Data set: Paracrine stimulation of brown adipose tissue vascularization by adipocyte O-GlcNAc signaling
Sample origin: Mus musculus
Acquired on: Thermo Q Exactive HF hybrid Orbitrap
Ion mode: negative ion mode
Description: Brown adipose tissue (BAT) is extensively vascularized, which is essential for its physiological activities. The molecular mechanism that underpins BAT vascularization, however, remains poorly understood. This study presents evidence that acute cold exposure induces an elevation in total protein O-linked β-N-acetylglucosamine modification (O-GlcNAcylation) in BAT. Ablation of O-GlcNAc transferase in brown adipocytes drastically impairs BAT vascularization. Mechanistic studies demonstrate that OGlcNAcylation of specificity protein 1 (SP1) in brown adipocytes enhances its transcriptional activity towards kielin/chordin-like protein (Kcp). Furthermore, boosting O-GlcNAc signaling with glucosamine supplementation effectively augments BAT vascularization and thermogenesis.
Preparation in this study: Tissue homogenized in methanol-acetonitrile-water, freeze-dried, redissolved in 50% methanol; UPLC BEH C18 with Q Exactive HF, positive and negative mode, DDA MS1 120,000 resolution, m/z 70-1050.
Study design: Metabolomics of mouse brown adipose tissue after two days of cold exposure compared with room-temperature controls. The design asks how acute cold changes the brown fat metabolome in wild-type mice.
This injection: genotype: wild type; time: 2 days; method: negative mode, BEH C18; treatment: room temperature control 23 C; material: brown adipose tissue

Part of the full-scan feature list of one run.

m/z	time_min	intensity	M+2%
101.0244	4.70	8.5e4	-
99.9258	4.70	2.9e4	-
173.1183	4.70	2.1e4	-
174.0561	4.72	2.7e4	-
129.9758	4.75	1.2e5	-
124.0404	4.75	6.5e4	-
273.1276	4.76	1.8e4	-
158.0646	4.76	1.6e4	-
161.0456	4.77	9.0e4	-
75.0087	4.78	9.4e4	-
124.0404	4.82	6.3e4	-
190.0366	4.82	1.2e4	-
129.9758	4.82	1.3e5	-
115.9208	4.82	3.7e4	-
145.0507	4.83	1.8e4	-
101.0244	4.84	7.9e4	-
432.2098	4.84	2.5e4	-
761.3882	4.85	1.8e4	-
129.9758	4.88	1.3e5	-
100.9336	4.88	4.9e4	-
145.0507	4.88	1.7e4	-
158.9786	4.88	8.2e4	-
138.0197	4.89	2.3e5	-
277.1555	4.90	2.0e4	-
145.0507	4.90	1.8e4	-
101.0244	4.91	8.4e4	-
692.3077	4.91	1.8e4	-
227.1288	4.92	5.6e4	-
179.0561	4.92	1.6e4	-
209.1183	4.92	1.4e4	-
784.1535	4.93	2.4e4	-
183.1026	4.94	4.9e4	-
126.9051	4.95	5.3e4	-
462.1913	4.97	1.5e4	-
216.1240	4.97	1.5e4	-
229.0980	4.98	1.4e4	-
215.1287	4.99	7.9e4	-
195.1138	4.99	2.7e4	-
188.0717	4.99	1.2e4	-
121.0296	5.00	9.0e4	-
175.9687	5.00	1.5e4	-
177.0718	5.00	1.2e4	-
129.9758	5.01	1.4e5	-
329.1241	5.01	1.2e4	-
149.0769	5.02	1.3e5	-
165.0194	5.03	1.2e5	-
181.9175	5.03	1.7e4	-
249.0225	5.04	2.3e4	-
105.0193	5.04	1.4e4	-
181.0718	5.04	1.9e4	-
357.1204	5.04	1.6e4	-
179.0561	5.04	1.5e4	-
420.1161	5.04	1.5e4	-
186.1136	5.05	2.0e5	-
414.1183	5.05	1.3e4	-
144.0456	5.06	2.5e5	-
159.1028	5.06	1.3e5	-
180.0667	5.07	2.1e4	-
115.9207	5.08	4.2e4	-
514.3239	5.10	1.5e4	-
158.9786	5.11	8.3e4	-
146.9615	5.11	5.5e4	-
179.0561	5.11	1.8e4	-
247.9787	5.11	1.2e4	-
214.1448	5.12	1.1e5	-
164.9274	5.12	4.4e4	-
277.1555	5.13	2.5e4	-
165.0194	5.13	1.4e5	-
101.0244	5.14	8.0e4	-
87.0087	5.14	3.7e4	-
231.1236	5.17	1.9e4	-
145.0507	5.18	1.9e4	-
227.1288	5.19	2.3e4	-
225.1131	5.20	2.9e4	-
207.1026	5.20	1.3e4	-
126.9051	5.21	4.7e4	-
321.0437	5.22	1.6e5	-
165.0194	5.22	1.4e5	-
406.0213	5.22	2.0e4	-
867.9440	5.23	1.5e4	-
276.0908	5.24	1.8e4	-
299.0957	5.25	9.1e4	-
321.0776	5.25	1.3e4	-
100.9336	5.25	5.6e4	-
101.0244	5.26	7.9e4	-
126.9051	5.26	5.6e4	-
343.1220	5.27	3.8e4	-
102.9568	5.30	6.9e4	-
169.0871	5.31	1.1e5	-
125.0972	5.31	2.3e4	-
226.1447	5.31	1.7e4	-
277.1554	5.32	2.7e4	-
165.0194	5.33	1.5e5	-
224.1291	5.33	4.3e4	-
206.1186	5.33	2.1e4	-
122.0248	5.37	1.4e5	-
151.0401	5.40	2.4e4	-
146.9686	5.40	1.2e4	-
159.1028	5.40	5.4e4	-
377.0699	5.43	1.7e4	-
101.0244	5.44	8.1e4	-
189.9316	5.46	2.5e4	-
198.1135	5.46	3.4e4	-
145.0507	5.46	2.0e4	-
141.0922	5.49	1.2e5	-
161.0456	5.49	9.1e4	-
213.0768	5.49	7.1e4	-
298.0542	5.49	1.5e4	-
281.0640	5.49	1.2e4	-
213.0557	5.50	3.8e4	-
385.2230	5.52	2.5e4	-
183.1026	5.52	3.2e4	-
166.9244	5.53	1.5e4	-
145.0507	5.54	1.8e4	-
161.0456	5.55	9.2e4	-
184.0979	5.56	5.7e4	-
126.9051	5.57	5.1e4	-
467.1815	5.57	1.8e4	-
440.1625	5.57	1.2e4	-
101.0244	5.58	8.0e4	-
173.1183	5.58	5.0e4	-
151.0262	5.58	1.4e4	-
242.9433	5.59	8.5e4	-
164.9274	5.59	4.6e4	-
161.0457	5.59	9.7e4	-
100.9336	5.59	6.8e4	-
145.0507	5.61	2.0e4	-
259.9334	5.62	2.4e4	-
221.0818	5.63	5.5e4	-
157.0871	5.64	2.7e4	-
327.9210	5.64	1.5e4	-
159.0300	5.65	1.2e4	-
214.9486	5.66	1.2e4	-
172.0802	5.67	5.0e4	-
200.1292	5.67	1.3e4	-
343.1398	5.69	3.3e4	-
100.9336	5.71	6.7e4	-
101.0244	5.72	7.4e4	-
661.8535	5.73	1.7e4	-
239.1287	5.78	2.8e4	-
197.1183	5.78	2.8e4	-
150.0020	5.80	2.0e4	-
145.0507	5.81	2.0e4	-
100.9336	5.82	7.2e4	-
241.0730	5.83	1.7e5	-
357.1376	5.83	2.1e4	-
101.0244	5.85	8.1e4	-
209.1182	5.85	1.4e4	-
161.0457	5.86	9.7e4	-
294.1344	5.86	5.9e4	-
185.1183	5.86	4.0e4	-
854.9054	5.87	1.7e4	-
152.0354	5.87	1.3e4	-
129.9758	5.89	1.9e5	-
228.1603	5.89	1.8e5	-
179.0561	5.89	1.8e4	-
100.9336	5.90	7.9e4	-
101.0244	5.90	7.7e4	-
447.1870	5.90	1.2e4	-
229.1443	5.91	1.9e5	-
160.9768	5.91	2.1e4	-
335.0934	5.92	2.0e4	-
313.1114	5.93	1.0e5	-
357.1375	5.94	2.2e4	-
206.0645	5.95	3.1e4	-
274.1558	5.95	2.3e4	-
145.0507	5.96	2.0e4	-
387.2388	6.01	1.5e4	-
129.9758	6.02	2.1e5	-
257.1756	6.02	5.8e4	-
283.1548	6.03	1.9e4	-
161.0456	6.04	9.4e4	-
232.9145	6.07	2.0e4	-
338.1609	6.07	1.3e4	-
301.1588	6.07	1.3e4	-
101.0244	6.11	7.3e4	-
223.0282	6.12	7.5e4	-
241.0387	6.12	2.4e4	-
161.0456	6.12	9.4e4	-
255.1600	6.14	1.4e4	-
271.1547	6.14	1.3e4	-
163.0765	6.14	1.3e4	-
173.1183	6.15	4.0e4	-
185.1183	6.16	3.7e4	-
380.1575	6.17	1.8e4	-
100.9336	6.18	7.8e4	-
152.0354	6.18	4.2e4	-
283.1548	6.20	1.9e4	-
75.0087	6.22	2.3e5	-
105.0193	6.22	1.9e4	-
101.0244	6.23	7.5e4	-
183.1027	6.23	2.6e4	-
284.1864	6.23	1.7e4	-
200.1292	6.25	4.8e4	-
129.9758	6.27	2.3e5	-
270.1708	6.27	1.3e4	-
121.0295	6.29	1.5e5	-
289.0691	6.29	1.9e4	-
273.0435	6.30	1.4e4	-
199.1340	6.31	4.5e4	-
